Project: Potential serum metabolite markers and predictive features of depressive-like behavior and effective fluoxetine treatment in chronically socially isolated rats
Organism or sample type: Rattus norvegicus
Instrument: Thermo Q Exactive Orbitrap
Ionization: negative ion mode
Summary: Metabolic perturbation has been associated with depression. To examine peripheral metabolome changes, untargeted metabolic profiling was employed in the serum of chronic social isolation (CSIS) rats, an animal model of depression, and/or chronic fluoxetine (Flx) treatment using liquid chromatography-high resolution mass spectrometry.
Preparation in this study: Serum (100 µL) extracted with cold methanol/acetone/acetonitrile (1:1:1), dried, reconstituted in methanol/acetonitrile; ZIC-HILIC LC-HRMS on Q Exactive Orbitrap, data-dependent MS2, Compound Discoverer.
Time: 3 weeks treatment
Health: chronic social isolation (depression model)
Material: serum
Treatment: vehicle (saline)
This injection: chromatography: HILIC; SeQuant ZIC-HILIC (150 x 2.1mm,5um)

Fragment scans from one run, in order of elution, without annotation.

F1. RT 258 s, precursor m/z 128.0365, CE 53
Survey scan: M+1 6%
128.0367:100 | 101.3895:21 | 93.8142:21
91.9736:40 | 90.6680:24 | 87.7741:20
80.1910:24 | 76.7858:23 | 58.7310:18
53.6873:20

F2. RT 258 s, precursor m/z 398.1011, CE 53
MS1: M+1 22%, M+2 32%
398.1003:42 | 185.9939:37 | 91.9743:100
73.9377:36 | 72.9931:55 | 59.0137:69

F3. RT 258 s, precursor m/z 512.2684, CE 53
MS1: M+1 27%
512.2666:97 | 475.7879:17 | 454.9720:20
327.2635:16 | 117.9361:15 | 105.0418:18
80.9657:23 | 79.9576:100

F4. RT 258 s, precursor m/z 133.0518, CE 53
133.0516:100 | 91.9773:71 | 90.8928:61

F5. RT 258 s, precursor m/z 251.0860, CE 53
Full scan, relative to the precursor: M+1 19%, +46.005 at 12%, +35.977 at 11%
191.9043:38 | 152.7915:40 | 145.0785:100
60.3411:37 | 56.5591:29

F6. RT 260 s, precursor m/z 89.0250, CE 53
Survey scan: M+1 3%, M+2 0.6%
89.0252:100 | 87.0095:2 | 71.0140:3

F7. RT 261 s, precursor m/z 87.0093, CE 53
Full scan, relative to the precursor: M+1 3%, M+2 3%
87.0094:100 | 78.7746:14 | 72.0995:12
53.1649:13

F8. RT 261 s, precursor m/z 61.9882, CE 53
61.9883:100

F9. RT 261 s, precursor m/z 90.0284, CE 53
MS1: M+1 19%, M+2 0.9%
90.0284:100 | 87.1706:4 | 61.6609:4
50.8763:4 | 50.6214:3

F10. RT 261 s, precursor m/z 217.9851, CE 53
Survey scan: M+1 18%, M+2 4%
217.9845:17 | 138.0291:52 | 94.0388:100
93.0358:29 | 77.0932:10

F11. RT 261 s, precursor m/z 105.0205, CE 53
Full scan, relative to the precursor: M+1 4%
105.0205:100 | 91.9778:61 | 91.9729:75
76.9838:44 | 75.0091:50

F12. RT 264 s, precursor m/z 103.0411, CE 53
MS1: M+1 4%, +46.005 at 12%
103.0412:100 | 67.9098:25 | 59.0137:93
57.0344:70

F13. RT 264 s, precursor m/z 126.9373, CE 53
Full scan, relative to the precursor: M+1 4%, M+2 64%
112.3713:47 | 105.6788:47 | 98.2731:51
94.1584:42 | 91.9748:100

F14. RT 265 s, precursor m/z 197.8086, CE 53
162.8405:100 | 141.6261:47 | 118.7198:56
97.8878:40 | 91.9751:40 | 72.1973:43
71.4924:42 | 65.7970:43 | 64.3993:40
57.8468:43

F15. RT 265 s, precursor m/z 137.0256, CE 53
93.0355:100 | 75.9934:11 | 65.0399:13

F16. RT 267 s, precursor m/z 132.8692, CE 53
132.8694:100 | 128.2773:19 | 121.9473:17
116.3111:19 | 80.3601:16 | 78.4896:14
68.4013:15 | 53.1483:16

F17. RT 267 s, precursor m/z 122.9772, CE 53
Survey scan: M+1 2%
122.9772:30 | 94.9814:14 | 91.9761:13
84.9331:7 | 79.9577:100 | 77.8763:6

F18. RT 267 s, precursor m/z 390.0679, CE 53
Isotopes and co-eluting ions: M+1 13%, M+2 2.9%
377.2912:30 | 284.3372:33 | 166.9477:25
61.9883:100

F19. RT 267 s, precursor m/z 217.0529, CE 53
217.0517:4 | 137.0257:45 | 115.0220:4
93.0355:100 | 65.0397:10

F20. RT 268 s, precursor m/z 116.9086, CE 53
99.9268:100 | 97.0888:37 | 91.9737:64

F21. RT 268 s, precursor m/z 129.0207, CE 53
105.8917:90 | 85.0300:93 | 79.8053:79
69.6576:100 | 56.9078:85

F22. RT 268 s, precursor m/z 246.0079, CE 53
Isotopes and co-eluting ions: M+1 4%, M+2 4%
246.0093:16 | 194.7763:16 | 166.0520:31
124.0420:100 | 91.9726:14

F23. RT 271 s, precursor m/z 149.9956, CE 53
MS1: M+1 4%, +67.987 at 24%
149.9955:61 | 128.0935:47 | 91.9776:95
91.9721:100

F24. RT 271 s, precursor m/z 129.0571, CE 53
129.0577:57 | 91.9775:85 | 91.9727:100
84.9442:73 | 65.9754:49

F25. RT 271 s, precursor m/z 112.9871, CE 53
107.5584:15 | 73.2239:13 | 69.3391:12
68.9958:100 | 65.8440:12 | 55.0472:14
50.9622:13

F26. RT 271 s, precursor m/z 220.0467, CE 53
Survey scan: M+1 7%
169.7983:60 | 114.0210:100 | 104.0362:98
91.9765:71 | 88.0869:60

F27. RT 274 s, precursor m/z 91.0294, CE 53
91.0294:100 | 74.7850:29 | 69.2079:28
64.6306:23 | 60.1088:24 | 56.1940:29
56.0981:23 | 53.9734:22

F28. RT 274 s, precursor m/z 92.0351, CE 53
92.0352:100 | 82.9131:34 | 64.0526:28

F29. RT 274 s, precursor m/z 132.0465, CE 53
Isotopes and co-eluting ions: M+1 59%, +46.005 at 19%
132.0474:100 | 82.4520:88 | 80.8301:64
76.3248:67 | 57.5351:63 | 51.2262:57
50.1930:57

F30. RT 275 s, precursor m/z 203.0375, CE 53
203.0378:92 | 129.1062:29 | 123.7879:31
115.0222:100 | 106.2613:28 | 56.3761:25
54.5925:24

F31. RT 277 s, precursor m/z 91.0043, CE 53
81.2729:93 | 75.1742:100 | 64.7886:82
59.1916:84

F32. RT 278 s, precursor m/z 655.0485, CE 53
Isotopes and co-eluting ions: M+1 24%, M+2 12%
496.3925:42 | 217.2543:37 | 213.2410:48
115.9752:35 | 113.0285:33 | 111.9399:35
91.9766:100 | 91.9716:44 | 79.9578:80
51.0600:29

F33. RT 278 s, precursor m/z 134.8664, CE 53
134.8669:100 | 99.9268:48 | 74.9873:10
52.9390:11

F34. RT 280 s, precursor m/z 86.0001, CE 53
86.0000:100 | 85.2903:16

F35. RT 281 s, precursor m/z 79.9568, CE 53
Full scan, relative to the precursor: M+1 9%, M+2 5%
79.9577:100 | 74.8713:6 | 54.8426:6
53.6452:5

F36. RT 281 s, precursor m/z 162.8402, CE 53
162.8398:44 | 91.9772:100 | 91.9714:61
50.0376:31

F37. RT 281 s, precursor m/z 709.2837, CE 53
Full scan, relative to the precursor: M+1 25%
611.2382:16 | 496.2717:24 | 469.8327:14
279.3191:15 | 269.9219:15 | 256.0570:15
216.0592:17 | 79.9577:100 | 76.9343:14
64.9836:14

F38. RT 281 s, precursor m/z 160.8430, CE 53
160.8438:71 | 148.0334:48 | 91.9763:100
87.0905:47 | 70.0958:49

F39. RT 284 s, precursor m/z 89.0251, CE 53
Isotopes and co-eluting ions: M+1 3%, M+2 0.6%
89.0250:100 | 87.0092:2 | 71.0138:2

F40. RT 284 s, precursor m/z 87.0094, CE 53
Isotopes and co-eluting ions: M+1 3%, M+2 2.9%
87.0095:100 | 60.7150:21

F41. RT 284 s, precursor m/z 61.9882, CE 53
61.9883:100

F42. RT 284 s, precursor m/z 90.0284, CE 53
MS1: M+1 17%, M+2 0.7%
90.0284:100

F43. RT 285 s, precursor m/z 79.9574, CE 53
79.9578:100 | 54.2967:7 | 51.7480:6

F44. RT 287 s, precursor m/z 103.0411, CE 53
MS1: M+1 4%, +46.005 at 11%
103.0413:100 | 91.7369:41 | 69.3878:38
59.0137:88 | 57.0344:43 | 55.6841:36
51.7638:35

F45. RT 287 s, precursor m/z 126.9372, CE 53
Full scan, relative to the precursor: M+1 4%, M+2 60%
85.1680:37 | 83.7928:37 | 82.9466:100
73.3826:38 | 72.5974:41 | 69.1779:37
62.2731:41 | 51.0171:38

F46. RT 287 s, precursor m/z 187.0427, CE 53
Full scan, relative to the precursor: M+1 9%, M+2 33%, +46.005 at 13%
187.0420:74 | 119.9019:16 | 115.0223:100

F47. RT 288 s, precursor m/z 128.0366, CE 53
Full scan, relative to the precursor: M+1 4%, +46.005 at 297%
128.0365:52 | 91.9760:100 | 91.9709:33
79.0660:33 | 63.9310:35 | 55.9666:30

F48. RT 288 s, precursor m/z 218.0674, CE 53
128.0368:96 | 91.9741:100 | 81.9663:65
76.9208:77

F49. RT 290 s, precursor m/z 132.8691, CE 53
132.8691:100 | 129.1302:15 | 121.0078:18
91.9766:15

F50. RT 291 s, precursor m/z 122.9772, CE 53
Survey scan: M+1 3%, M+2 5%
122.9773:29 | 94.9818:20 | 80.2806:6
79.9578:100 | 61.5634:6 | 59.4675:5
52.6204:5

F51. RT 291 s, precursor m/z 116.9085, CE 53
99.9272:100 | 79.5984:38 | 72.6171:40
70.9831:31 | 70.3739:32 | 59.6575:30
55.2994:27

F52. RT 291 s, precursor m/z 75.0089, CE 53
75.0090:100 | 67.5797:39 | 65.9061:45
58.4004:37 | 51.5056:34

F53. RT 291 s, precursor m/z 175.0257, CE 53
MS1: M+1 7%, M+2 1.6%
153.1536:100 | 114.3028:93 | 55.6072:81
55.0836:80

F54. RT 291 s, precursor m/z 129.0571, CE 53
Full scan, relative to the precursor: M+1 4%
111.1499:50 | 91.9767:61 | 88.0413:100
58.0077:44

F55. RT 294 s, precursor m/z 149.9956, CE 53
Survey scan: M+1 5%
149.9960:100 | 106.0061:52 | 85.0363:48
58.8996:35

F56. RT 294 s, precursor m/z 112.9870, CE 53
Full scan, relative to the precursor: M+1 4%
98.9266:18 | 68.9958:100

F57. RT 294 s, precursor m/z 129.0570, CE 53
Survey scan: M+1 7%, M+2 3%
120.0298:79 | 91.9737:100 | 89.0509:71
85.0304:89

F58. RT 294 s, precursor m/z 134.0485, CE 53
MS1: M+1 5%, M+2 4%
134.0486:100 | 131.0764:12 | 107.0375:17
102.8870:15 | 95.9046:13

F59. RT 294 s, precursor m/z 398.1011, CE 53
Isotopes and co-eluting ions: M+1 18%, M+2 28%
176.1097:77 | 161.4309:76 | 128.3388:73
125.5034:69 | 91.9742:100 | 57.7666:63
53.2398:61

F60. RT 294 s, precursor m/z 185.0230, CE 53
160.3279:100 | 147.1692:82 | 112.3433:87
88.9321:73 | 66.6859:79 | 50.0735:76

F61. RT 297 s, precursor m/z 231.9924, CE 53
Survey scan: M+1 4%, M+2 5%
231.9934:27 | 173.7874:9 | 154.8007:9
152.0364:41 | 108.8769:9 | 108.0543:17
108.0470:100 | 107.0390:47 | 91.0197:18
79.0509:9

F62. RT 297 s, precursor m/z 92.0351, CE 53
92.0352:100 | 66.6411:33 | 63.8159:36
53.0323:39

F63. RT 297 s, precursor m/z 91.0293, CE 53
91.0294:100 | 68.7367:25 | 66.3834:29
50.9550:22

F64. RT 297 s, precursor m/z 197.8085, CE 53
171.1259:37 | 162.8402:100 | 144.0022:38
72.9228:29

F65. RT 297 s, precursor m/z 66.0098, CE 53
66.0097:100 | 63.3314:5 | 54.8019:5
53.7534:5 | 52.1864:5 | 51.7409:4

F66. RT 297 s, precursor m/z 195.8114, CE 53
160.8432:100 | 140.7928:43 | 124.2384:38
105.3263:43 | 102.6136:41 | 92.1462:45
75.8039:41 | 64.6139:35 | 57.7451:35

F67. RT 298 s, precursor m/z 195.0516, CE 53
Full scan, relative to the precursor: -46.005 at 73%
177.9677:100 | 156.8084:98 | 147.0192:88
108.0024:91

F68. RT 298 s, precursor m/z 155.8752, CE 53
97.9604:41 | 85.0052:64 | 70.0741:37
57.9754:100

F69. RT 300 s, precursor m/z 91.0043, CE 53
82.2363:92 | 68.6434:86 | 67.2637:89
63.0227:100 | 56.4964:80 | 52.7707:99

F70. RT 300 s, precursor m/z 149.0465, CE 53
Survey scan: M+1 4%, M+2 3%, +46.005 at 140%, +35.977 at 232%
91.9758:100 | 78.9094:90 | 76.3614:76
75.1594:79 | 70.8513:73 | 68.2695:70
65.4791:77 | 64.6297:71 | 62.8374:87

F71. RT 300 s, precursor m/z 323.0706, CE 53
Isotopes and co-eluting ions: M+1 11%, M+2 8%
285.7047:54 | 193.9215:54 | 185.8254:52
176.0182:100 | 53.0268:42

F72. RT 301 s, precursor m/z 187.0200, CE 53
145.0631:24 | 138.0816:16 | 127.0528:34
125.0733:33 | 115.0224:70 | 106.1056:18
77.0522:14 | 68.9163:15 | 58.0297:100

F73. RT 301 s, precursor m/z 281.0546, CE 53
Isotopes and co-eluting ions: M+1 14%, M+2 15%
216.9955:100 | 162.8488:100 | 136.0510:99
56.0754:73

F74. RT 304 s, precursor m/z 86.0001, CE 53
86.0003:100 | 68.5302:27

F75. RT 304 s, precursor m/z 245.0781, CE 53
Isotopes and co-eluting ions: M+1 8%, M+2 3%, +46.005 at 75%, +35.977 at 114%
185.8945:59 | 84.0097:89 | 80.9628:58
58.0297:100 | 53.9867:52 | 50.9308:45

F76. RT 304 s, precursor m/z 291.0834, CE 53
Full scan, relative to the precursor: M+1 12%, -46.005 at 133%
229.5413:99 | 78.2450:94 | 77.6463:100
76.2281:92 | 72.6150:95 | 70.5687:94
68.9551:99 | 62.1452:83 | 57.1499:95
56.2613:82

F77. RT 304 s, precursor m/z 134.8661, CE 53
134.8668:100 | 99.9267:21 | 91.9751:20
84.1128:14

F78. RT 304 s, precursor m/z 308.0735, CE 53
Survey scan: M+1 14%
305.1723:23 | 280.7934:23 | 75.0319:20
61.9883:100 | 60.0222:19 | 59.9471:19

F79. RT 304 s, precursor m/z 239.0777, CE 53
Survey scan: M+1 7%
218.9368:85 | 205.0772:96 | 169.1167:99
143.1876:100

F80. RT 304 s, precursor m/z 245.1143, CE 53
245.1147:92 | 219.2747:40 | 217.2170:38
155.0477:54 | 103.0716:46 | 91.9765:50
85.8685:39 | 84.0097:96 | 70.0300:53
58.0297:100

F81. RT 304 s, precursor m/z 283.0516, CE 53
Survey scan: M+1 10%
204.7323:48 | 152.5712:48 | 141.6598:47
101.2668:43 | 100.4941:49 | 91.9757:100
76.7637:48 | 52.0195:45 | 50.8730:39

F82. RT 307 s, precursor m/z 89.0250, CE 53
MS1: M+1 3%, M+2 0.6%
89.0251:100 | 87.0094:2 | 71.0139:3

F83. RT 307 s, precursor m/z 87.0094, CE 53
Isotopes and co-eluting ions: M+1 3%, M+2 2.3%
87.0094:100 | 75.7071:21 | 75.5570:23
67.7527:25 | 56.7182:27 | 53.1814:21

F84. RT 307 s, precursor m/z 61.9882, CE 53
61.9883:100

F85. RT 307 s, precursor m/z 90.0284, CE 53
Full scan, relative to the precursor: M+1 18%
90.0284:100 | 71.8638:7 | 62.8488:5
60.6155:6 | 55.9973:6

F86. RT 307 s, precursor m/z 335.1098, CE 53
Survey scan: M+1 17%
322.7229:42 | 167.0639:36 | 89.0250:100
70.0832:34

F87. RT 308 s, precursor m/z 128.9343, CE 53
119.8692:77 | 113.0732:75 | 109.9303:71
100.0910:74 | 86.0032:69 | 85.0299:100
80.9169:78 | 79.9916:67 | 67.0143:69
61.0906:70

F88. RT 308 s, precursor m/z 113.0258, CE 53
113.0262:29 | 85.0300:28 | 69.0346:24
68.9956:100

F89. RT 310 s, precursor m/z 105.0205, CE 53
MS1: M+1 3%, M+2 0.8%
105.0204:100 | 75.0089:31 | 72.9932:41
70.0877:2 | 59.0137:20

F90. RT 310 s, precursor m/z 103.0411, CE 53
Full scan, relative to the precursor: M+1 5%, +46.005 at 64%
103.0413:49 | 59.0136:100 | 57.0345:36
54.8000:18

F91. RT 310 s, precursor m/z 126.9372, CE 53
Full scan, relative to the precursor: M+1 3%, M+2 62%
91.9736:81 | 82.9467:100 | 69.2287:37
68.5491:35 | 63.9219:43 | 60.1867:34
54.2581:30

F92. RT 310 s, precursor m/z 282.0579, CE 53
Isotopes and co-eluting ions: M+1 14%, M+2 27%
211.5864:100 | 159.7856:93 | 131.8641:78
122.5737:81 | 85.3068:73 | 66.2441:67
64.1876:77 | 61.1454:81

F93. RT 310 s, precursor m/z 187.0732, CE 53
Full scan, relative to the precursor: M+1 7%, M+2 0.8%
108.0468:100 | 79.9578:52 | 65.0945:17
59.0840:21 | 58.0296:32

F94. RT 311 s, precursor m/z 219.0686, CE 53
219.0695:100 | 115.0221:91 | 95.9858:29
69.0795:29

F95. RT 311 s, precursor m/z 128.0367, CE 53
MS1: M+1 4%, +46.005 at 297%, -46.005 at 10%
128.0366:100 | 94.6919:40 | 91.9728:57
88.9227:32

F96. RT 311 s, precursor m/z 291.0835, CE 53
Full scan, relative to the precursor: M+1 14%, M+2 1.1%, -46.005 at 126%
246.0811:100 | 204.0119:64 | 133.4073:67
89.9007:63 | 74.7974:60 | 66.7245:63
57.3789:54

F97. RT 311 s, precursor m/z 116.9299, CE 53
116.9303:100 | 99.9268:64 | 92.9505:22
91.9760:33 | 73.0298:23

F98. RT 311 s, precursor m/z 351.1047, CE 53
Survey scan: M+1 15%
346.2624:80 | 94.1307:71 | 91.9777:100
91.9725:95 | 70.0040:70 | 64.8958:64
51.0212:67

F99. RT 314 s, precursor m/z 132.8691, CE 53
132.8692:100 | 129.9113:11 | 95.8978:11
70.0402:10 | 60.0366:11 | 52.0240:10

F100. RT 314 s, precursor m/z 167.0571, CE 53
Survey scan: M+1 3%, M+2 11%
110.7026:92 | 102.3798:98 | 96.8447:100
75.3969:100 | 71.0610:79 | 66.6025:88
50.1588:91
